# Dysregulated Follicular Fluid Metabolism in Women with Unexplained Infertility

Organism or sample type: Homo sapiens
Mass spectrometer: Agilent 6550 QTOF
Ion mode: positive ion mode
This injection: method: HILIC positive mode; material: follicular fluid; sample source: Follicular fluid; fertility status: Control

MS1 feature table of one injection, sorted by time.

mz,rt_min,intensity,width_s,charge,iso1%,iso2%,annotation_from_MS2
494.563,0.97,5.1e5,9,1,34,-,
522.594,0.97,4.0e5,9,1,36,-,
466.532,0.97,1.8e5,9,-,-,-,
369.349,0.97,1.5e5,9,-,-,-,
896.763,0.97,6.2e4,9,1,61,-,
368.422,0.97,5.0e4,14,1,29,-,
680.474,0.97,3.7e4,14,1,45,-,
820.732,0.97,3.5e4,9,-,-,-,
304.298,0.97,3.4e4,14,1,22,-,
332.328,0.97,1.1e4,14,-,-,-,
874.781,1.01,9.7e5,11,1,55,-,C55H100O6 [M+NH4]+
663.450,1.01,8.9e5,9,1,49,10,
872.766,1.01,4.6e5,9,1,58,-,
848.764,1.01,2.6e5,11,1,51,-,
846.749,1.01,1.4e5,9,-,-,-,
900.794,1.01,1.3e5,11,1,53,-,
898.780,1.01,1.3e5,9,1,59,-,
430.241,1.01,9.9e4,11,1,20,-,
575.498,1.01,7.0e4,23,1,38,-,
607.386,1.01,4.5e4,11,1,44,-,
530.427,1.01,4.3e4,8,-,-,-,
601.514,1.01,4.2e4,23,1,36,-,
822.746,1.01,2.8e4,11,1,48,-,
533.523,1.01,2.7e4,8,-,-,-,
550.587,1.01,1.9e4,8,-,-,-,
549.482,1.01,1.6e4,23,1,39,-,
551.324,1.01,1.1e4,8,-,-,-,
376.259,1.05,1.3e7,14,1,41,5,
393.284,1.05,2.2e6,14,1,22,3,
398.239,1.05,3.4e5,9,1,19,3,
751.507,1.05,1.9e5,11,1,62,15,
292.200,1.05,1.7e5,9,-,-,-,
414.212,1.05,6.8e4,12,-,-,-,
293.184,1.05,5.6e4,9,-,-,-,
773.487,1.05,5.1e4,9,-,-,-,
620.431,1.05,5.1e4,11,1,36,-,
576.405,1.05,4.3e4,14,1,34,-,
275.173,1.05,4.2e4,9,-,-,-,
293.199,1.05,3.9e4,9,-,-,-,
708.484,1.05,3.7e4,11,1,37,-,
315.229,1.05,2.3e4,12,-,-,-,
614.443,1.05,2.1e4,9,1,36,-,
658.469,1.05,1.8e4,9,1,38,-,
570.417,1.05,1.8e4,9,1,34,-,
796.534,1.05,1.5e4,15,-,-,-,
614.475,1.05,1.1e4,11,-,-,-,
609.278,1.10,7.0e6,12,1,38,7,Reserpine; C33H40N2O9 [M+H]+
984.528,1.10,6.7e5,12,1,64,-,
316.210,1.10,3.5e5,9,1,15,-,
191.178,1.10,1.1e5,12,1,13,-,
599.386,1.10,7.7e4,12,1,31,-,
135.115,1.10,6.6e4,12,-,-,-,
368.084,1.10,3.9e4,9,-,-,-,
332.277,1.10,2.7e4,9,-,-,-,
209.188,1.10,2.6e4,9,-,-,-,
279.091,1.10,2.4e4,9,-,-,-,
421.314,1.10,1.8e4,12,-,-,-,
488.353,1.10,1.7e4,14,-,-,-,
397.208,1.10,1.6e4,18,-,-,-,
297.239,1.10,1.6e4,9,-,-,-,
149.131,1.10,1.3e4,9,-,-,-,
337.232,1.10,1.3e4,9,-,-,-,
151.095,1.10,1.2e4,9,-,-,-,
121.100,1.10,1.1e4,9,-,-,-,
415.209,1.16,7.0e5,11,1,26,4,
485.355,1.16,3.0e5,12,1,26,-,
288.288,1.16,2.7e5,9,1,16,-,
387.179,1.16,2.3e5,9,1,21,-,
119.084,1.16,1.7e5,11,1,9,-,
274.272,1.16,1.3e5,11,1,15,-,
105.069,1.16,6.9e4,11,-,-,-,
473.261,1.16,6.9e4,14,1,30,-,
228.230,1.16,6.7e4,9,-,-,-,
432.235,1.16,6.1e4,16,-,-,-,
449.345,1.16,3.0e4,14,1,26,-,
153.136,1.16,2.8e4,9,-,-,-,
521.331,1.16,2.6e4,21,-,-,-,
404.203,1.16,2.6e4,9,-,-,-,
625.270,1.16,2.5e4,11,1,35,-,
564.354,1.16,2.0e4,12,-,-,-,
520.328,1.16,2.0e4,12,-,-,-,
557.438,1.16,1.9e4,11,-,-,-,
489.374,1.16,1.9e4,14,1,33,-,
360.235,1.16,1.8e4,11,-,-,-,
445.230,1.16,1.8e4,9,-,-,-,
416.281,1.16,1.7e4,11,-,-,-,
647.432,1.16,1.6e4,11,-,-,-,
372.253,1.16,1.6e4,9,-,-,-,
453.164,1.16,1.5e4,9,-,-,-,
652.406,1.16,1.4e4,9,-,-,-,
115.053,1.16,1.3e4,14,-,-,-,
529.380,1.16,1.3e4,18,-,-,-,
100.075,1.16,1.2e4,9,-,-,-,
182.189,1.16,1.1e4,9,-,-,-,
135.079,1.16,1.1e4,12,-,-,-,
595.259,1.16,1.1e4,9,-,-,-,
386.271,1.16,9.9e3,11,-,-,-,
281.137,1.16,9.8e3,9,-,-,-,
810.596,1.20,1.1e6,11,1,47,-,PC 38:4; C46H84NO8P [M+H]+
806.564,1.20,4.0e5,11,1,48,-,
768.584,1.20,1.4e5,11,1,39,28,
794.600,1.20,1.3e5,8,1,44,-,PC O-38:5; C46H84NO7P [M+H]+
766.569,1.20,1.2e5,11,1,43,-,
834.594,1.20,1.0e5,11,1,48,-,
796.612,1.20,7.5e4,11,1,36,-,
836.608,1.20,7.3e4,11,1,44,-,
792.583,1.20,3.7e4,11,1,46,-,
476.302,1.20,2.1e4,18,-,-,-,
432.275,1.20,2.0e4,20,-,-,-,
820.612,1.20,1.5e4,11,-,-,-,
388.251,1.20,1.3e4,18,1,42,-,
758.565,1.24,3.4e6,11,1,44,-,PC 34:2; C42H80NO8P [M+H]+
782.565,1.24,2.2e6,11,1,46,-,
760.579,1.24,1.6e6,11,1,37,10,PC 34:1; C42H82NO8P [M+H]+
786.596,1.24,1.5e6,11,1,43,20,C44H85NO8P+
784.579,1.24,1.3e6,11,1,39,-,
812.609,1.24,4.4e5,11,1,38,11,C46H87NO8P+
808.579,1.24,4.2e5,11,1,43,-,
780.546,1.24,1.4e5,11,1,42,-,
734.564,1.24,1.1e5,9,1,38,-,
184.071,1.24,9.2e4,8,-,-,-,
804.545,1.24,6.0e4,11,1,46,-,
742.568,1.24,5.6e4,11,-,-,-,C42H80NO7P [M+H]+
832.576,1.24,3.9e4,11,1,45,-,
732.547,1.24,3.7e4,15,1,41,-,
838.622,1.24,3.0e4,11,-,-,-,
796.521,1.24,2.2e4,9,1,47,-,
822.629,1.24,1.6e4,11,-,-,-,
830.559,1.24,1.4e4,11,-,-,-,
718.568,1.24,1.3e4,9,-,-,-,
747.600,1.24,1.1e4,9,-,-,-,
878.695,1.24,1.0e4,11,-,-,-,
577.514,1.30,9.3e4,25,1,37,10,
227.174,1.30,5.6e4,15,1,16,-,
603.529,1.30,4.0e4,25,1,37,17,
362.238,1.30,2.5e4,12,-,-,-,
551.498,1.30,1.5e4,29,1,36,-,
876.796,1.35,5.7e5,15,1,55,18,
340.257,1.35,1.7e5,15,1,19,-,
850.779,1.35,1.1e5,15,1,51,14,
902.809,1.35,8.0e4,15,1,61,-,
881.748,1.35,3.4e4,12,1,50,20,
369.348,1.35,2.9e4,23,-,-,-,
897.723,1.35,2.5e4,12,1,55,-,
915.804,1.35,1.1e4,12,1,64,-,
322.246,1.35,1.1e4,15,-,-,-,
453.340,1.39,9.7e4,34,1,25,6,C24H45N4O4+
917.819,1.39,2.1e4,15,1,60,28,
248.219,1.39,1.5e4,28,-,-,-,
811.662,1.45,1.4e5,23,1,48,-,SM 42:3;O2; C47H91N2O6P [M+H]+
785.646,1.45,8.1e4,28,-,-,-,SM 40:2;O2; C45H89N2O6P [M+H]+
729.584,1.45,3.8e4,31,1,43,-,SM 36:2;O2; C41H81N2O6P [M+H]+
799.661,1.45,2.3e4,31,1,55,-,SM 41:2;O2; C46H91N2O6P [M+H]+
757.615,1.45,2.1e4,28,-,-,-,
568.451,1.45,1.2e4,14,-,-,-,
159.111,1.45,1.1e4,14,-,-,-,
835.657,1.45,1.0e4,34,1,52,-,
703.570,1.50,4.2e5,36,1,39,11,
813.678,1.50,2.4e5,34,1,45,25,C47H94N2O6P+
293.241,1.50,1.8e5,43,1,14,-,
246.204,1.50,1.1e5,23,1,15,-,C13H28NO3+
787.661,1.50,9.2e4,43,1,43,11,
731.600,1.50,7.7e4,28,1,41,14,SM 36:1;O2; C41H83N2O6P [M+H]+
701.553,1.50,5.5e4,36,1,44,-,SM 34:2;O2; C39H77N2O6P [M+H]+
160.131,1.50,2.9e4,57,-,-,-,
801.676,1.50,2.4e4,46,1,46,15,
725.549,1.50,1.7e4,43,1,41,29,
102.127,1.58,2.1e4,180,-,-,-,
675.537,1.58,1.3e4,46,1,37,-,SM 32:1;O2; C37H75N2O6P [M+H]+
202.179,1.63,1.9e6,22,1,12,1,
102.090,1.63,3.8e4,22,-,-,-,
441.328,1.69,1.1e4,30,1,31,-,
135.009,1.76,2.4e4,46,-,-,-,
177.056,1.76,1.8e4,43,-,-,-,
137.025,1.76,1.6e4,50,-,-,-,
118.121,1.76,1.1e4,22,-,-,-,
159.045,1.82,5.7e4,46,-,-,-,
235.059,1.87,2.4e5,52,1,9,-,
104.106,1.87,1.6e5,25,1,5,-,
336.156,2.00,1.3e4,78,1,22,-,
566.423,2.06,2.4e4,24,1,31,-,
158.152,2.17,4.7e4,34,1,9,-,
794.599,2.17,4.7e4,23,1,46,-,
766.568,2.17,4.2e4,23,1,45,-,PC O-36:5; C44H80NO7P [M+H]+
834.593,2.17,4.0e4,23,1,49,-,
836.608,2.17,2.8e4,23,1,45,-,
832.575,2.17,2.5e4,23,1,45,-,
792.583,2.17,1.5e4,26,1,43,-,
782.565,2.22,7.8e5,23,1,48,-,
810.596,2.22,4.5e5,26,1,47,-,C46H84NO8P [M+H]+
812.609,2.22,1.8e5,23,1,36,12,PC 38:3; C46H86NO8P [M+H]+
808.578,2.22,1.6e5,23,1,41,-,
806.563,2.22,1.5e5,23,1,44,-,
121.038,2.22,7.4e4,26,1,7,-,
768.583,2.22,5.2e4,23,1,42,-,
804.544,2.22,3.4e4,23,1,47,-,
796.612,2.22,2.9e4,23,1,40,19,
838.622,2.22,1.2e4,26,1,49,55,
786.596,2.27,6.1e5,26,1,46,20,PC 36:2; C44H84NO8P [M+H]+
784.579,2.27,5.0e5,26,1,42,-,
742.568,2.27,2.2e4,23,1,43,-,
758.565,2.33,1.3e6,23,1,44,-,PC 34:2; C42H80NO8P [M+H]+
760.579,2.33,6.4e5,26,1,39,9,PC 34:1; C42H82NO8P [M+H]+
780.546,2.33,6.9e4,26,1,42,-,C42H80NNaO8P+
744.581,2.33,1.7e4,26,1,42,-,
756.547,2.33,1.6e4,26,1,44,-,
796.521,2.33,1.6e4,30,1,44,-,
816.618,2.33,1.3e4,23,1,46,-,
746.596,2.33,1.3e4,26,1,41,-,
952.622,2.33,1.2e4,26,1,57,-,
732.546,2.38,1.4e4,30,1,39,-,
568.335,2.38,1.4e4,76,1,35,-,
524.367,2.44,2.0e5,73,1,23,4,LPC 18:0; C26H54NO7P [M+H]+
544.336,2.44,1.1e5,73,1,28,-,LPC 20:4; C28H50NO7P [M+H]+
546.350,2.44,5.3e4,73,1,25,10,
734.563,2.44,3.6e4,24,1,40,10,
416.218,2.44,2.2e4,43,1,23,-,
721.500,2.44,1.8e4,87,-,-,-,
522.351,2.49,1.3e5,83,1,25,-,LPC 18:1; C26H52NO7P [M+H]+
534.291,2.49,1.0e4,56,1,32,-,
542.317,2.54,1.7e4,68,-,-,-,
619.486,2.61,1.0e5,14,1,34,8,
577.478,2.61,6.5e4,14,1,35,-,
617.470,2.61,5.4e4,14,1,37,-,
575.462,2.61,4.2e4,14,1,34,-,
688.495,2.61,3.7e4,11,-,-,-,
281.245,2.61,3.1e4,14,-,-,-,
559.467,2.61,2.9e4,14,1,32,-,
423.166,2.61,2.9e4,14,-,-,-,
595.488,2.61,2.8e4,14,1,37,-,
279.229,2.61,2.7e4,14,-,-,-,
579.492,2.61,2.4e4,14,-,-,-,
561.482,2.61,2.0e4,14,1,37,-,
635.459,2.61,1.7e4,14,-,-,-,
593.471,2.61,1.7e4,14,-,-,-,
557.451,2.61,1.7e4,14,-,-,-,
615.453,2.61,1.5e4,18,1,43,-,
591.455,2.61,1.5e4,14,-,-,-,
521.415,2.61,1.4e4,18,-,-,-,
519.398,2.61,1.4e4,18,-,-,-,
573.445,2.61,1.4e4,14,-,-,-,
633.442,2.61,1.4e4,11,-,-,-,
655.555,2.61,1.3e4,14,-,-,-,
505.420,2.61,1.2e4,11,-,-,-,
263.235,2.61,1.1e4,14,-,-,-,
523.431,2.61,1.1e4,15,-,-,-,
533.449,2.61,1.1e4,18,-,-,-,
599.460,2.61,1.1e4,14,-,-,-,
150.111,2.73,6.4e5,31,1,6,1,
132.101,2.73,7.2e4,31,1,8,-,
114.065,2.79,3.0e5,26,1,4,-,
496.337,2.85,1.0e6,74,1,25,4,LPC 16:0; C24H50NO7P [M+H]+
520.336,2.85,2.6e5,76,1,25,-,LPC 18:2; C26H50NO7P [M+H]+
518.317,2.85,5.6e4,70,1,24,-,C24H50NNaO7P+
585.369,3.03,1.4e4,33,1,34,-,
531.403,3.15,1.8e4,190,-,-,-,
537.530,3.21,3.2e4,193,-,-,-,C34H69N2O2+
566.565,3.40,1.1e4,197,-,-,-,
370.292,3.49,1.6e4,23,1,21,-,
213.132,3.61,1.8e4,256,-,-,-,
160.106,3.61,1.5e4,111,-,-,-,
538.533,3.61,1.1e4,197,-,-,-,
275.103,3.66,2.7e4,101,-,-,-,
295.130,3.66,1.1e4,111,-,-,-,
149.024,3.74,1.2e4,106,-,-,-,
159.045,3.79,7.9e4,80,-,-,-,
135.010,3.79,3.4e4,80,1,9,-,
565.562,3.79,2.7e4,197,-,-,-,C36H73N2O2+
177.056,3.79,2.5e4,76,1,12,-,
338.339,3.79,2.4e4,187,1,26,-,
235.059,3.87,3.3e5,87,1,9,3,
137.025,3.87,2.0e4,85,-,-,-,
124.085,3.87,1.1e4,191,-,-,-,
249.074,3.92,3.7e4,94,-,-,-,
204.067,3.92,2.2e4,98,-,-,-,
250.985,4.00,3.7e4,88,-,-,-,
455.115,4.00,1.2e4,92,1,22,-,
316.245,4.00,1.2e4,26,-,-,-,
314.230,4.00,1.1e4,28,1,29,-,
262.069,4.00,1.1e4,95,-,-,-,
154.096,4.05,1.6e4,259,-,-,-,
211.153,4.13,2.6e4,263,1,14,-,
807.630,4.13,1.8e4,23,1,46,-,
290.266,4.13,1.0e4,221,-,-,-,
706.583,4.18,1.2e4,31,-,-,-,
813.679,4.26,5.4e5,22,1,50,-,SM 42:2;O2; C47H93N2O6P [M+H]+
811.663,4.26,2.5e5,22,1,48,-,SM 42:3;O2; C47H91N2O6P [M+H]+
785.648,4.26,1.6e5,17,1,46,-,SM 40:2;O2; C45H89N2O6P [M+H]+
799.662,4.26,5.2e4,22,1,50,-,SM 41:2;O2; C46H91N2O6P [M+H]+
809.645,4.26,3.0e4,22,1,51,-,
783.630,4.26,1.7e4,17,1,54,-,
835.658,4.26,1.0e4,25,1,53,-,
288.214,4.26,9.8e3,22,-,-,-,
787.663,4.30,2.1e5,20,1,43,10,
801.678,4.30,7.7e4,20,1,42,11,
759.631,4.30,7.5e4,17,1,45,11,
729.585,4.30,7.0e4,17,1,39,-,SM 36:2;O2; C41H81N2O6P [M+H]+
757.615,4.30,3.7e4,17,1,52,-,
773.646,4.30,1.8e4,20,1,43,-,
851.632,4.30,1.0e4,20,1,56,-,
731.600,4.35,1.5e5,17,1,39,9,SM 36:1;O2; C41H83N2O6P [M+H]+
725.549,4.35,1.1e4,21,1,44,-,
703.571,4.41,7.7e5,16,1,40,9,
701.554,4.41,1.1e5,16,1,39,-,SM 34:2;O2; C39H77N2O6P [M+H]+
675.538,4.41,3.4e4,18,1,39,12,SM 32:1;O2; C37H75N2O6P [M+H]+
741.524,4.41,2.5e4,16,1,39,15,
251.033,4.41,1.8e4,46,-,-,-,
689.553,4.41,1.5e4,16,1,37,-,
480.340,4.46,4.2e4,18,1,28,-,
184.071,4.46,2.5e4,32,-,-,-,
453.163,4.46,1.3e4,47,1,29,-,
247.142,4.52,3.7e4,21,1,16,-,C14H19N2O2+
570.351,4.52,3.2e4,18,1,35,-,LPC 22:5; C30H52NO7P [M+H]+
572.365,4.52,1.5e4,18,1,36,-,
544.336,4.59,6.9e5,15,1,29,-,
546.351,4.59,3.3e5,15,1,26,10,C26H54NNaO7P+
568.335,4.59,7.4e4,18,1,28,-,
188.069,4.59,4.2e4,21,1,12,-,
582.291,4.59,3.8e4,15,1,31,-,C28H50KNO7P+
158.116,4.59,2.9e4,30,1,11,-,
525.190,4.59,2.7e4,60,1,21,10,
584.304,4.59,1.7e4,15,-,-,-,
566.319,4.59,1.3e4,15,1,34,-,
569.216,4.59,1.1e4,50,1,23,-,
718.425,4.59,1.0e4,15,-,-,-,
520.336,4.64,1.6e6,15,1,28,-,LPC 18:2; C26H50NO7P [M+H]+
524.368,4.64,1.2e6,19,1,26,4,LPC 18:0; C26H54NO7P [M+H]+
522.352,4.64,1.0e6,15,1,26,-,LPC 18:1; C26H52NO7P [M+H]+
558.291,4.64,9.9e4,15,1,24,-,
562.322,4.64,7.5e4,19,1,25,-,
560.306,4.64,6.0e4,15,1,26,-,
542.318,4.64,3.9e4,15,-,-,-,
510.351,4.64,3.2e4,15,-,-,-,
714.394,4.64,1.1e4,19,-,-,-,
496.337,4.71,6.8e6,15,1,26,4,LPC 16:0; C24H50NO7P [M+H]+
534.292,4.71,3.8e5,19,1,24,9,
518.318,4.71,1.7e5,15,1,22,-,C24H50NNaO7P+
494.320,4.71,1.0e5,15,1,26,-,
690.395,4.71,4.6e4,19,1,34,11,
478.325,4.71,3.6e4,19,-,-,-,
508.371,4.71,3.3e4,15,1,26,-,
482.320,4.71,1.9e4,19,-,-,-,
574.314,4.71,1.1e4,19,-,-,-,
482.356,4.78,5.7e4,16,1,24,-,
468.304,4.78,4.5e4,16,1,27,-,LPC 14:0; C22H46NO7P [M+H]+
302.194,4.84,1.1e5,47,1,15,-,
437.138,4.84,2.1e4,69,1,19,-,
423.167,4.84,1.1e4,20,-,-,-,
349.086,4.91,3.0e4,69,1,15,10,
140.117,4.91,1.9e4,259,-,-,-,
227.148,4.91,1.4e4,256,-,-,-,
126.101,4.97,5.9e4,256,1,8,-,
144.101,5.04,6.7e4,24,1,11,-,
341.220,5.04,3.3e4,43,1,27,-,
197.138,5.04,2.5e4,354,-,-,-,
142.096,5.04,2.4e4,254,-,-,-,
412.257,5.04,1.8e4,54,-,-,-,
263.104,5.04,1.6e4,144,-,-,-,
455.299,5.04,1.4e4,84,-,-,-,
589.293,5.10,2.6e4,36,1,35,16,
617.324,5.10,2.4e4,36,1,35,18,
548.287,5.18,3.2e4,173,1,26,-,
156.111,5.18,1.9e4,256,-,-,-,
471.089,5.23,5.1e4,35,1,24,16,
479.074,5.23,2.2e4,32,1,30,18,
252.161,5.23,1.5e4,110,-,-,-,
699.131,5.23,1.1e4,32,1,42,-,
118.085,5.30,5.0e5,20,1,6,-,
691.144,5.30,1.0e4,35,1,38,-,
515.317,5.35,2.2e4,32,1,34,-,
543.347,5.35,1.7e4,35,-,-,-,
455.116,5.43,1.5e5,27,-,-,-,
416.210,5.43,1.4e5,27,1,17,4,
504.261,5.43,1.3e5,43,1,19,5,
328.158,5.43,4.9e4,35,1,14,-,
573.320,5.43,4.4e4,35,-,-,-,
361.091,5.43,3.9e4,27,1,25,11,
297.145,5.43,3.6e4,55,1,18,-,
601.351,5.43,3.5e4,35,-,-,-,
212.093,5.43,3.0e4,38,-,-,-,
283.130,5.43,2.9e4,51,-,-,-,
354.167,5.43,1.5e4,136,-,-,-,
352.187,5.43,1.5e4,163,-,-,-,
240.124,5.43,1.4e4,51,-,-,-,
423.223,5.43,1.3e4,166,-,-,-,
380.182,5.43,1.1e4,169,-,-,-,
174.122,5.43,1.1e4,176,-,-,-,
368.182,5.43,1.1e4,93,1,30,-,
311.131,5.43,1.0e4,35,-,-,-,
432.149,5.43,9.9e3,19,-,-,-,
235.059,5.50,2.1e5,39,-,-,-,
333.113,5.50,1.1e5,27,-,-,-,
421.165,5.50,9.6e4,16,1,16,-,
131.117,5.50,5.2e4,19,-,-,-,
249.074,5.50,4.5e4,47,-,-,-,
509.216,5.50,4.2e4,24,1,20,-,
262.069,5.50,1.4e4,35,-,-,-,
512.355,5.55,2.1e4,29,-,-,-,
583.392,5.55,1.5e4,37,-,-,-,
200.185,5.55,1.4e4,43,-,-,-,
